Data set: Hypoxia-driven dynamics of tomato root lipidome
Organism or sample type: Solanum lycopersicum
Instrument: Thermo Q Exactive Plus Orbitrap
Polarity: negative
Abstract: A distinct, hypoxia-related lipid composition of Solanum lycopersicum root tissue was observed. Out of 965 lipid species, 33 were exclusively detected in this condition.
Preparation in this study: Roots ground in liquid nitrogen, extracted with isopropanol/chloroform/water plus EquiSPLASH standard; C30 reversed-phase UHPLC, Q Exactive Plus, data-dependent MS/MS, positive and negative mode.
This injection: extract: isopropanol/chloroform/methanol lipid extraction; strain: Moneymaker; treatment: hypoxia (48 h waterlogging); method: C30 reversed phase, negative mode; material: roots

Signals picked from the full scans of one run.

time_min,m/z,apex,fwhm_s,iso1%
1.02,165.055,3.2e5,10,-
1.02,611.256,3.2e5,10,-
1.02,214.108,3.1e5,6,-
1.02,373.151,3.1e5,11,-
1.02,213.077,3.1e5,10,-
1.02,180.066,3.0e5,6,-
1.02,273.171,3.0e5,14,-
1.02,245.103,3.0e5,8,-
1.02,143.070,3.0e5,10,-
1.02,149.023,2.9e5,11,-
1.02,231.087,2.9e5,10,-
1.02,353.197,2.9e5,11,-
1.02,343.141,2.9e5,16,-
1.02,303.145,2.8e5,14,-
1.02,369.192,2.8e5,11,-
1.02,491.214,2.8e5,10,-
1.02,299.187,2.7e5,14,-
1.02,367.198,2.7e5,6,-
1.02,289.130,2.6e5,11,-
1.02,602.011,2.6e5,6,-
1.02,371.208,2.6e5,11,-
1.02,155.107,2.5e5,6,-
1.02,337.166,2.5e5,14,-
1.02,341.161,2.5e5,13,-
1.02,161.045,2.5e5,14,-
1.02,285.171,2.4e5,14,-
1.02,335.162,2.4e5,6,-
1.02,209.081,2.4e5,11,-
1.02,189.076,2.4e5,14,-
1.02,331.140,2.3e5,10,-
1.02,445.245,2.3e5,6,-
1.02,263.129,2.3e5,6,-
1.02,297.135,2.2e5,14,-
1.02,389.183,2.1e5,13,-
1.02,179.034,2.1e5,8,-
1.02,122.023,2.0e5,6,-
1.02,383.172,2.0e5,10,-
1.02,253.108,2.0e5,6,-
1.02,433.078,2.0e5,11,-
1.02,289.166,2.0e5,8,-
1.02,135.044,1.9e5,6,-
1.02,359.172,1.9e5,11,-
1.02,367.177,1.9e5,11,-
1.02,261.098,1.9e5,11,-
1.02,461.240,1.8e5,6,-
1.02,387.203,1.8e5,13,-
1.02,301.202,1.8e5,13,-
1.02,153.018,1.8e5,8,-
1.02,463.219,1.7e5,11,-
1.02,505.229,1.6e5,11,-
1.02,309.135,1.6e5,6,-
1.02,475.218,1.6e5,11,-
1.02,247.119,1.5e5,14,-
1.02,397.187,1.5e5,19,-
1.02,195.066,1.4e5,14,-
1.02,383.208,1.4e5,13,-
1.02,365.197,1.3e5,13,-
1.04,419.230,4.6e5,6,-
1.04,257.140,4.0e5,14,-
1.04,118.050,4.0e5,6,-
1.04,105.018,3.9e5,10,-
1.04,331.192,3.7e5,9,-
1.04,181.086,3.3e5,10,-
1.04,156.066,2.9e5,6,-
1.04,154.014,2.8e5,9,-
1.04,327.182,2.6e5,9,-
1.04,331.123,2.3e5,8,-
1.04,125.096,2.2e5,11,-
1.04,155.070,2.2e5,11,-
1.04,323.150,2.0e5,16,-
1.04,360.017,1.9e5,6,-
1.04,543.281,1.7e5,6,-
1.04,363.167,1.5e5,6,-
1.04,351.123,1.4e5,10,-
1.07,120.011,3.1e5,6,-
1.07,217.144,2.3e5,14,-
1.07,259.155,1.9e5,11,-
1.07,331.105,1.9e5,13,-
1.07,312.182,1.7e5,6,-
1.10,333.171,6.2e5,11,-
1.10,183.102,5.6e5,11,-
1.10,199.133,4.5e5,9,-
1.10,115.002,4.0e5,14,-
1.10,185.118,3.8e5,11,-
1.10,311.187,3.5e5,14,-
1.10,232.044,2.5e5,6,-
1.10,101.059,2.5e5,17,-
1.10,164.071,2.5e5,8,-
1.10,287.223,2.2e5,13,-
1.10,683.340,2.2e5,10,-
1.10,197.118,1.7e5,11,-
1.12,243.160,5.3e5,14,-
1.12,421.208,5.3e5,11,-
1.12,299.150,5.2e5,19,17
1.12,174.040,4.6e5,9,-
1.12,569.146,3.9e5,9,37
1.12,307.192,3.4e5,14,-
1.12,166.050,3.4e5,10,-
1.12,245.139,3.2e5,13,-
1.12,456.188,2.9e5,8,-
